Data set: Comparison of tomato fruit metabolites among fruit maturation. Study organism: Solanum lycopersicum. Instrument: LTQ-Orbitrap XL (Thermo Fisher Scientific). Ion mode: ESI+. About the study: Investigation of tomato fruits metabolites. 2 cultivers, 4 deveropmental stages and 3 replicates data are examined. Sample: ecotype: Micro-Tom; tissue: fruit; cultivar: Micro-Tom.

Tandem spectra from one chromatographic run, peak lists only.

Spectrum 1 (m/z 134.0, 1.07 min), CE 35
133.6 100

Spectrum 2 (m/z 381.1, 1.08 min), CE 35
202.8 16
228.8 100
284.8 38
311.3 38

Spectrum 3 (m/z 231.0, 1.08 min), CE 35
171.8 100

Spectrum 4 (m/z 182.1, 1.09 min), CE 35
181.6 100

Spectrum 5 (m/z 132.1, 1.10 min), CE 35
131.5 100

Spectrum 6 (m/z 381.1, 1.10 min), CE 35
253.8 100
336.9 64
344.9 79
362.9 30
364.0 38

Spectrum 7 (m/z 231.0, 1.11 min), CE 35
213.8 100

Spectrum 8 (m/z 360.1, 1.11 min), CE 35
179.6 2
197.7 2
288.7 2
306.5 2
323.9 8
324.5 28
342.4 100

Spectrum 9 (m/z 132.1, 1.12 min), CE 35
131.6 100

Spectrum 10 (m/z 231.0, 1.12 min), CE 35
201.0 100

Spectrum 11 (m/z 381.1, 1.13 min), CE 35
131.9 10
263.9 11
313.8 18
317.1 25
362.7 100
371.7 10

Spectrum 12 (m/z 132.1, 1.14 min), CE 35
131.5 100

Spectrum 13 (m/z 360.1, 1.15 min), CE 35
179.7 2
197.7 2
288.5 2
306.7 3
324.0 10
324.7 26
341.2 3
342.4 100

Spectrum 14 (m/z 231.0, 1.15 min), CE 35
184.8 43
212.8 100

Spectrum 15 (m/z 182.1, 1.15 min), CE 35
164.8 100

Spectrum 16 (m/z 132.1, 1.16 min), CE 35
131.6 100

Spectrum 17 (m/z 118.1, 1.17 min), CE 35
117.7 100

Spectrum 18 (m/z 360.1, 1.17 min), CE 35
288.5 3
306.5 4
324.4 36
341.1 2
342.4 100

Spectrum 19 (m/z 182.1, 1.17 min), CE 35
181.6 100

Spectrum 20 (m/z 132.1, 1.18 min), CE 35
131.6 100

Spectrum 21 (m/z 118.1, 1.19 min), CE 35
117.5 100

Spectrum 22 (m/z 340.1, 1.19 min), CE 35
174.6 32
303.8 6
321.8 100
340.4 9

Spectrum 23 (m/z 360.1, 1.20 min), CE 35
197.7 3
306.7 2
323.9 6
324.5 28
342.4 100

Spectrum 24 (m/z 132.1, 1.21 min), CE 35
131.6 100

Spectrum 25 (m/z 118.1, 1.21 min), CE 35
117.7 100

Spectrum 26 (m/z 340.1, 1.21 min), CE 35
286.3 4
303.3 4
304.4 27
321.7 100

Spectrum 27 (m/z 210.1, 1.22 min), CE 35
117.9 100

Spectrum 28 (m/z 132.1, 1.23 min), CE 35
131.7 100

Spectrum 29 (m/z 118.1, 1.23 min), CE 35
117.7 100

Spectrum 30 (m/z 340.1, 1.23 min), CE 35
304.2 23
321.7 100
340.3 8

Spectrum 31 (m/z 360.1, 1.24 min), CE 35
179.6 3
197.7 2
288.5 3
306.4 4
324.4 41
341.8 17
342.5 100

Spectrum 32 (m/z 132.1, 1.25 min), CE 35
131.6 100

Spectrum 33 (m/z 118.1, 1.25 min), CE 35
117.6 100

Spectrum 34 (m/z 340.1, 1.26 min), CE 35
321.7 100

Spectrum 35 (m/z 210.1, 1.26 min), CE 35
209.6 100

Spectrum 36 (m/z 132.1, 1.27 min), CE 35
131.5 100

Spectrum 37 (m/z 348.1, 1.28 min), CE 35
135.9 18
329.7 100

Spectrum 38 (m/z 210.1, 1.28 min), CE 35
209.7 100

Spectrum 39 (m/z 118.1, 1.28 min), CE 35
117.7 100

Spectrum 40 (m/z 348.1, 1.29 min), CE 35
347.7 100
